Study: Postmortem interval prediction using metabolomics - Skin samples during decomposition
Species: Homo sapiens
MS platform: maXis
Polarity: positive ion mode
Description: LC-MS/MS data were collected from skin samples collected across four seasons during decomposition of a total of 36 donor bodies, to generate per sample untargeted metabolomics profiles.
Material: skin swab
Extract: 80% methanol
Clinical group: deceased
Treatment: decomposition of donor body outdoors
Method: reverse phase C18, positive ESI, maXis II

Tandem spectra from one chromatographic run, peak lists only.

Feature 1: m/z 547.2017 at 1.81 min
++++ (over 50%):
337.1046
+++ (15 to 50%):
338.1192
++ (4 to 15%):
233.0811 234.0871 243.9448 283.0097 300.0283 338.0739 481.1039
+ (up to 4%):
290.8463 342.3709 390.2656 392.3574 404.1714 503.0416 509.2447

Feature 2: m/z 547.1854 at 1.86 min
++++ (over 50%):
337.1056
+++ (15 to 50%):
233.0848 338.0956
++ (4 to 15%):
105.0238 233.0443 336.9368 339.1108 365.1543 366.1427 411.0799 475.0882
+ (up to 4%):
197.8133 235.7683 339.0665 391.0840

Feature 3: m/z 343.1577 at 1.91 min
++++ (over 50%):
163.0760
+++ (15 to 50%):
105.0045 105.0378 121.0202 163.0141 163.0422 164.0648 193.0379
++ (4 to 15%):
107.8657 140.1569 222.1914 234.9579 306.2597

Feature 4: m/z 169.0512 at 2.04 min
++++ (over 50%):
169.0491
+++ (15 to 50%):
109.0298 141.0539

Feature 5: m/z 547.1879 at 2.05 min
++++ (over 50%):
337.1041
+++ (15 to 50%):
149.0595 233.0683 337.0394 338.1086
++ (4 to 15%):
234.0663 237.1090 239.0753 315.0724 331.9905 337.0087 338.0771 339.0827 379.0342 419.0482
+ (up to 4%):
294.7932 311.0032 349.9830 404.6841

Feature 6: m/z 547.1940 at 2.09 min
++++ (over 50%):
337.0997
+++ (15 to 50%):
338.1065
++ (4 to 15%):
231.0834 233.0759 283.1182 303.0669 311.0644 321.1303 329.0965 336.9623 337.0379 339.1013 394.3054 544.2797 545.1458
+ (up to 4%):
235.8444 250.8124 428.2180 458.8930 512.2460 516.9005

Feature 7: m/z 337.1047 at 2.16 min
++++ (over 50%):
337.0998
++ (4 to 15%):
125.0940 181.0618 271.2397

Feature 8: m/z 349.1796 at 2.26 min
++++ (over 50%):
185.0803
++ (4 to 15%):
148.0546 153.0271 153.0555 153.9673 155.0413 161.0326 186.0658 186.0860 197.0891 261.0691 265.0373 311.1303 315.0912 315.1332 331.1820 333.1398
+ (up to 4%):
157.0447

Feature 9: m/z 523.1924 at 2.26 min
++++ (over 50%):
337.1034
+++ (15 to 50%):
338.1019
++ (4 to 15%):
126.0838 209.0674 233.0738 234.0952 238.1136 283.1485 336.9851 337.0468 337.1526 338.0418 339.1252 353.0537 365.0443 390.8105 417.1152 478.1803

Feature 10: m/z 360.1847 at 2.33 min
++++ (over 50%):
163.0796
+++ (15 to 50%):
105.0335 163.0535
++ (4 to 15%):
164.0451 164.0734 191.0691 219.1270 253.0889 303.2113 324.1296 342.1443 342.1880

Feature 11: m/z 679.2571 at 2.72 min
++++ (over 50%):
337.0962 365.1317
+++ (15 to 50%):
337.0512 366.1319
++ (4 to 15%):
164.0849 219.0782 243.0933 279.1479 303.0569 337.0174 338.0957 367.1494 379.0990 460.0752 521.1584
+ (up to 4%):
339.1224 345.1932 364.9814 365.0425 393.0991 397.2271 430.1126

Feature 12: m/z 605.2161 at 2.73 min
++++ (over 50%):
365.1338 605.2123
+++ (15 to 50%):
113.0651 155.0616 169.0613 181.0401 251.0165 261.0975 261.1165 288.1371 291.1266 300.1938 324.1195 337.0700 337.1047 338.0849 358.0898 366.1422 371.0827 393.1898 401.0641 419.0941

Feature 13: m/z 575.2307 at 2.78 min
++++ (over 50%):
337.1005 365.1127 365.1358
+++ (15 to 50%):
233.0831 261.0857 262.1020 263.0967 307.1764 366.1392
++ (4 to 15%):
150.0691 160.9938 233.1220 243.1006 260.1522 262.0345 265.0535 265.1025 265.1384 279.1218 288.0716 297.0707 337.0419

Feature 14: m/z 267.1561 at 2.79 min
++++ (over 50%):
267.1533
++ (4 to 15%):
99.0423 101.0499 123.0808 125.0600 140.1187 149.1332 151.0616 159.0807 168.0705 173.1263 187.0764 209.0736 216.0563 229.1235 233.1567 249.0385 249.0921 249.1149 265.1153 265.1404
+ (up to 4%):
167.0785

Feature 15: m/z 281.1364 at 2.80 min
++++ (over 50%):
281.1404
+++ (15 to 50%):
97.0277 165.1681 229.1135 246.1501 262.0794 263.1356 264.0651 265.1084 265.1428 265.1823 265.2536 279.1222
++ (4 to 15%):
111.1164 178.9923 223.1340 242.1748 251.0108

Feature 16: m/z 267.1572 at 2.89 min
++++ (over 50%):
249.1137
+++ (15 to 50%):
95.0404 99.0423 175.0592 180.0947 189.0921 191.0947 216.0857 248.1086 249.0598 250.1152 256.0519
++ (4 to 15%):
171.0809 187.0628 188.0823 219.0960 231.1065 231.1380 248.1628 248.9473 250.0508 251.1670

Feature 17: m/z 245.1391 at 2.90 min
++++ (over 50%):
245.1425
+++ (15 to 50%):
171.1026 189.1107
++ (4 to 15%):
111.0828 127.1095 208.1261 227.1284 227.1667
+ (up to 4%):
198.2526

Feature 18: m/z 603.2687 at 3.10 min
++++ (over 50%):
415.1647
+++ (15 to 50%):
245.0709 263.0811 416.1683
++ (4 to 15%):
227.0594 264.0858
+ (up to 4%):
181.0510 209.0479 228.0507 229.0632 245.0202 246.0802 266.0894 365.1401 395.2006 417.1714 433.1773 456.1892

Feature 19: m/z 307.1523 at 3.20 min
++++ (over 50%):
111.0856 162.0713 171.1071 207.0998 249.1078 273.1398 283.0281 288.0863 291.0009 291.1075 291.1396 291.1822 292.1073
+++ (15 to 50%):
154.0009 157.1843 183.0932

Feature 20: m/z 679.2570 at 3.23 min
++++ (over 50%):
337.1059 365.1368
+++ (15 to 50%):
366.1418
++ (4 to 15%):
338.1068 365.1981 366.0951
+ (up to 4%):
101.0604 177.1319 299.1025 335.1738 337.0164 351.1586 351.1947 363.1626 364.1810 365.0173 366.0664 367.1214 367.1806 367.2209 399.1617 521.3087

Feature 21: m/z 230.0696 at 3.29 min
++++ (over 50%):
105.0336 230.0660
+++ (15 to 50%):
150.0465 160.9915 197.0095 215.0213
++ (4 to 15%):
100.9879 101.0400 105.0023 106.0090 106.0390 119.0025 149.0648 162.9840 163.0215 179.0017 183.1276 196.9314 207.0513 211.0987 212.0892 216.0215

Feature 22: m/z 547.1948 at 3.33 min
++++ (over 50%):
337.1015
+++ (15 to 50%):
233.0778 338.1067
+ (up to 4%):
123.0789 149.0992 151.0239 181.0408 191.1137 238.9904 255.0950 267.0098 279.0672 299.1376 303.1202 335.1849 336.1978 337.0130 337.1757 338.0293 339.0860 478.2538 533.2850

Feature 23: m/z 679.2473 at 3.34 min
++++ (over 50%):
365.1358
+++ (15 to 50%):
337.1017 366.1377
++ (4 to 15%):
181.0893 193.1303 221.1114 309.1699 337.0485 338.1075 338.1915 351.1778 365.0706 365.1919 366.0614 366.0883 367.1977 367.2270 453.0905
+ (up to 4%):
129.0900 159.9733 339.1764 368.1811

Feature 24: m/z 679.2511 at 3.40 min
++++ (over 50%):
365.1366
+++ (15 to 50%):
337.1003
++ (4 to 15%):
135.0767 225.1544 333.1607 335.1672 338.0963 365.1979 366.0224 366.1366 455.2098
+ (up to 4%):
139.0064 145.0912 233.0759 251.1793 344.1295 363.1811 369.1615 369.2005 379.1398 435.1716 485.4775

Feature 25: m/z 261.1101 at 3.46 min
++++ (over 50%):
97.1009 105.0227 187.0879 189.1179 191.0448 225.1354 241.0723

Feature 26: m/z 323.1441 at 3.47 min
++++ (over 50%):
323.1483
+++ (15 to 50%):
107.0484 253.0214 307.1390
++ (4 to 15%):
117.0646 134.1010 141.0888 157.0656 164.0786 179.0973 183.7974 187.0227 205.0727 209.1530 210.0682 215.0024 223.1397 225.1358 268.1195 303.1042 307.1733 307.2063

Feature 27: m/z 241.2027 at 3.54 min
++++ (over 50%):
241.2016
+++ (15 to 50%):
99.0490 123.0812 123.1158 141.1411 143.0372 164.0746 168.1419 177.1590 208.1392 209.0807 215.0114
++ (4 to 15%):
118.0685 123.9049 179.1112 207.1378 217.1225 223.1369 225.1175
+ (up to 4%):
95.0843 140.1494

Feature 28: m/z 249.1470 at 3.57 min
++++ (over 50%):
165.0141 204.1438 232.1318 233.2115
+++ (15 to 50%):
209.1288

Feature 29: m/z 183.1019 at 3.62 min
++++ (over 50%):
183.0993
+++ (15 to 50%):
95.0493 109.0307 123.0849 125.0661 159.9536 164.1098 177.9654
++ (4 to 15%):
97.9895 114.9560 139.1140 150.9629

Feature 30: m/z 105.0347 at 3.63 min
++++ (over 50%):
105.0317
+ (up to 4%):
97.2346

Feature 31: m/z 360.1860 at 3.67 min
++++ (over 50%):
163.0765
+++ (15 to 50%):
105.0327 164.0795 325.1873 343.1714
++ (4 to 15%):
96.0880 143.1111 152.0838 189.0860 215.0347 219.1252 231.0911 241.0456 242.1061 258.1749 283.1628 289.2148 299.0511 299.0877 304.1974 305.1695 343.1487

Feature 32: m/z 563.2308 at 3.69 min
++++ (over 50%):
337.1044
+++ (15 to 50%):
249.1118 338.1199
++ (4 to 15%):
207.0645 233.0458 249.1460 250.0393 250.1093 259.0699 266.1013 285.0914 287.9866 335.1725 338.0959 340.1890 346.1695 349.1252 444.1567 537.1949 548.2673 553.2941 563.2291

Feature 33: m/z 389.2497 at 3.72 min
++++ (over 50%):
389.2473
++ (4 to 15%):
137.0734 144.0528 155.1060 167.0745 195.1239 205.0729 206.0716 227.1219 267.0998 270.1280 272.1048 283.0937 287.1638 319.0671 322.2818 338.0982 349.1489 369.1251 371.1367 373.1732 387.1584

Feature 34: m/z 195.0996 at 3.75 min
++++ (over 50%):
195.0979
+++ (15 to 50%):
163.0355
++ (4 to 15%):
104.9990 109.1046 115.9967 153.0548 166.0611 177.1223 178.1180
+ (up to 4%):
179.8424

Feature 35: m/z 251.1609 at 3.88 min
++++ (over 50%):
251.1586
+++ (15 to 50%):
107.0826
++ (4 to 15%):
144.0898 191.1181
+ (up to 4%):
124.1637 235.1629

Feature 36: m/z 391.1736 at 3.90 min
++++ (over 50%):
391.1716
+++ (15 to 50%):
231.1251 245.1370 373.2213
++ (4 to 15%):
129.0950 149.0581 156.1142 175.1023 183.1073 189.1166 195.1140 213.1017 217.0672 217.1425 249.1316 264.1401 269.1371 285.1172 353.1848 374.2294 389.1786 389.2593

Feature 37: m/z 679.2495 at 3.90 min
++++ (over 50%):
337.1060 365.1328
+++ (15 to 50%):
366.1369
++ (4 to 15%):
81.0324 335.1809 338.1070 365.0533
+ (up to 4%):
149.0532 165.0950 183.0930 183.1215 335.2205 336.9860 349.1800 362.1131 365.1824 367.1509 377.1618 393.1936 443.1712 449.1482 465.1539

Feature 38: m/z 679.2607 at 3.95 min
++++ (over 50%):
365.1337
+++ (15 to 50%):
337.1031 365.0847 366.1424
++ (4 to 15%):
129.0765 161.1353 226.1603 236.1272 237.1568 280.0976 285.1703 287.1208 293.0625 323.1252 338.0477 338.1059 367.0870 367.1730 368.1673 439.1666 439.2173 481.2701

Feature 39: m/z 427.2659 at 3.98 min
++++ (over 50%):
427.2624
+++ (15 to 50%):
179.0739 242.1267 312.0991
++ (4 to 15%):
117.0968 148.0866 165.0985 165.1192 182.0734 205.1254 217.0791 227.1249 239.0752 244.0687 259.1096 261.1103 262.0874 311.1654 330.1223 372.2239 393.1855 409.2568

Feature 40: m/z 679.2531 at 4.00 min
++++ (over 50%):
337.1023 365.1362
+++ (15 to 50%):
366.1424
++ (4 to 15%):
337.0532 338.1059 367.1447 367.1815
+ (up to 4%):
83.0494 95.0501 97.0695 123.0820 125.0631 133.0915 151.0788 162.0852 179.1108 289.1859 295.1447 335.0223 393.2043 415.1325 498.7125

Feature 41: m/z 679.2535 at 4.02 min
++++ (over 50%):
337.0992 365.1328
+++ (15 to 50%):
337.0426 338.1136 366.1389
++ (4 to 15%):
83.0511 107.0788 150.0997 162.1069 177.1115 199.1388 229.1259 231.1113 237.1161 263.1532 309.1806 369.1591 375.1443 385.2314 445.2221 591.3217 677.4143

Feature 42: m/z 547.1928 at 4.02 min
++++ (over 50%):
337.1022
+++ (15 to 50%):
89.0606 143.1024 160.9900 161.0636 182.0966 182.9670 230.0157 233.0768 237.1345 261.1072 288.1391 295.0455 307.1696 309.1826 310.1972 313.0554 331.0746 338.1076 340.2304 494.1779 527.2984

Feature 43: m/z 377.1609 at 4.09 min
++++ (over 50%):
215.0180 258.1033 295.0804
+++ (15 to 50%):
105.0342 149.0592 150.0601 160.9890 189.0453 191.0590 197.0092 197.0868 199.1118 258.1564 277.0703 296.0909 313.0914 314.1034 319.0266
++ (4 to 15%):
106.0354 192.0598 198.0172 206.0836

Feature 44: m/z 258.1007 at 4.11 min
++++ (over 50%):
164.0747 215.0219
+++ (15 to 50%):
105.0340 117.0868 118.0774 127.0628 160.9964 163.0737 197.0065 214.9776 239.1202 240.0928 240.1304 258.0999
++ (4 to 15%):
106.0419 118.0948 164.0477 196.9791 198.0169 203.1242 237.0366 239.0655

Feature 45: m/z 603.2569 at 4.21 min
++++ (over 50%):
365.1363
+++ (15 to 50%):
261.1080
++ (4 to 15%):
233.0833 259.1092 262.1216 275.0602 285.0764 290.1477 291.1180 297.0770 305.0374 322.1421 333.1265 339.2133 352.2281 366.1443 367.1100 367.1481 367.1732 491.2196 601.3586
+ (up to 4%):
227.1464

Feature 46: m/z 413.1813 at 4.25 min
++++ (over 50%):
149.0576 203.0921
+++ (15 to 50%):
89.0591 105.0375 143.1002 150.0604 175.1125 193.0829 235.1332 247.1156 271.1611 307.1248
++ (4 to 15%):
107.0896 115.0412 154.1151 161.0920 178.9946 204.1009 219.1399 223.1272 295.1414 411.1761

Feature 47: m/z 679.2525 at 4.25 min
++++ (over 50%):
365.1325
+++ (15 to 50%):
337.1048 366.1427
++ (4 to 15%):
93.0715 177.0950 243.0906 272.1184 338.0978 339.0359 339.1221 365.0541 367.1379 437.1755 532.2664 677.3779
+ (up to 4%):
97.0527 173.0776 225.1141 277.1391 298.0871 364.2228 417.2131

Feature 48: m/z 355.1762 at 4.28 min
++++ (over 50%):
175.1124 235.1306
+++ (15 to 50%):
236.1278 295.1517 353.2305
++ (4 to 15%):
147.1197 157.0996 167.1046 173.1396 190.1297 231.0955 237.1306 245.0769 251.1606 263.0793 285.0538 291.0975 295.1199 315.1436 322.0905 338.1405 353.0615

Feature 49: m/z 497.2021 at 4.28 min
++++ (over 50%):
259.0933 261.1090
++ (4 to 15%):
260.0518 260.0921 261.0550 262.1191 377.1516
+ (up to 4%):
93.0642 166.1301 167.1110 175.1190 261.0068 262.0708 263.2015 273.0170 285.0556 317.1315 338.0850 400.1576 437.1629 477.1840 495.2365

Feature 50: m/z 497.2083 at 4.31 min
++++ (over 50%):
261.1097
+++ (15 to 50%):
259.0938
++ (4 to 15%):
143.1074 165.0811 175.1176 262.1134 275.1950 288.0713 337.1068 383.0329 480.2457 493.0322 495.1650 495.2586
+ (up to 4%):
110.0663 140.1485 182.0982 225.1457 261.0176 293.2238 377.1529 478.2421

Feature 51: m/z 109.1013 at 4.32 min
++++ (over 50%):
109.1014
++ (4 to 15%):
109.0802
+ (up to 4%):
109.1325 109.4978

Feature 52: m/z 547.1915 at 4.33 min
++++ (over 50%):
337.1006
+++ (15 to 50%):
338.1101
++ (4 to 15%):
193.1625 233.0708 234.0824 257.1803 261.1127 262.1102 277.1053 312.2088 324.2292 334.1774 337.0019 338.0549 339.1227 477.2774 529.2599
+ (up to 4%):
233.0487 267.1430 269.1302 454.8970 545.2886

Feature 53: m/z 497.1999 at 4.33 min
++++ (over 50%):
261.1097 497.2018
++ (4 to 15%):
110.1065 133.0798 149.0948 175.1097 227.1546 231.1201 233.0788 235.1044 235.1376 259.0798 262.1201 277.2024 317.1329 377.1450 377.1670 415.1488 437.1799 463.2234 495.1727 495.2716

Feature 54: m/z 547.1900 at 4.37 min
++++ (over 50%):
337.1010
+++ (15 to 50%):
338.1048
++ (4 to 15%):
99.0388 163.0734 212.1363 233.0821 261.1071 317.1158 339.1182 370.1938
+ (up to 4%):
144.8439 233.0300 243.0904 290.0962 291.0740 309.1648 315.1772 339.2210 401.0039 415.0873 527.2381 545.3105

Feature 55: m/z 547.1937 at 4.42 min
++++ (over 50%):
337.1043
+++ (15 to 50%):
233.0753 338.1085
++ (4 to 15%):
307.1559 335.1664 337.0143 339.1122 430.2645
+ (up to 4%):
137.0998 227.1124 238.1489 261.1098 273.0697 281.1756 284.1738 289.1535 338.0517 389.2068 467.1768 510.2968 511.3326 545.2665

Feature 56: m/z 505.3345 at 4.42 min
++++ (over 50%):
505.3369
+++ (15 to 50%):
245.1269 453.2238 503.2652
++ (4 to 15%):
111.0520 163.0764 182.1214 223.1618 227.1196 229.1442 265.1257 267.1297 283.1390 297.1246 299.1674 325.0735 359.2105 366.0984 453.2513 471.2480 487.2605 503.2948

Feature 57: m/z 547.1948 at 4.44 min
++++ (over 50%):
337.1017
+++ (15 to 50%):
233.0847 338.1056
++ (4 to 15%):
233.0566 339.1140 340.1591
+ (up to 4%):
135.0845 141.1277 235.1054 276.1709 299.1136 305.1693 317.1746 335.0991 335.1723 336.2013 337.0164 356.2634 413.2242 433.2361 491.2602 544.3565

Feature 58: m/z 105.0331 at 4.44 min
++++ (over 50%):
105.0350
++ (4 to 15%):
105.2676

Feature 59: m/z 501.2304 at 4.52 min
++++ (over 50%):
261.1064
+++ (15 to 50%):
201.1205 233.0793 321.1304
++ (4 to 15%):
91.0017 95.0485 109.0707 140.1380 149.0449 173.0178 261.0291 261.1472 261.1718 262.0638 262.1100 262.1420 271.1241 273.1017 287.0441 289.1787 319.1122 341.1288

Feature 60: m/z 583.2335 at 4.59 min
++++ (over 50%):
583.2394
+++ (15 to 50%):
201.1328 202.1147 343.1570 403.1801 523.2125
++ (4 to 15%):
95.0438 99.0426 107.0804 159.0702 226.1527 243.0633 251.0494 267.1476 337.1144 375.1511 398.7063 419.2509 463.1881 524.2206 544.2823 581.2979

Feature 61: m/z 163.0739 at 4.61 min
++++ (over 50%):
105.0339 163.0716
++ (4 to 15%):
91.0509 105.0061
+ (up to 4%):
133.9345

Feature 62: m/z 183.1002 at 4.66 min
++++ (over 50%):
139.1016 156.9801 159.9688 161.0996 165.0856 165.1693 167.1125
+++ (15 to 50%):
144.1290 166.0941

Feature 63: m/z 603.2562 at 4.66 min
++++ (over 50%):
365.1323
+++ (15 to 50%):
261.1036 366.1414
++ (4 to 15%):
163.0483 175.1001 183.1090 239.1267 243.0809 262.0453 334.1681 337.1105 349.1859 365.0659 366.1028 367.1984 370.1303 409.0472 409.2209 434.1318 543.3173 587.1602 601.3113
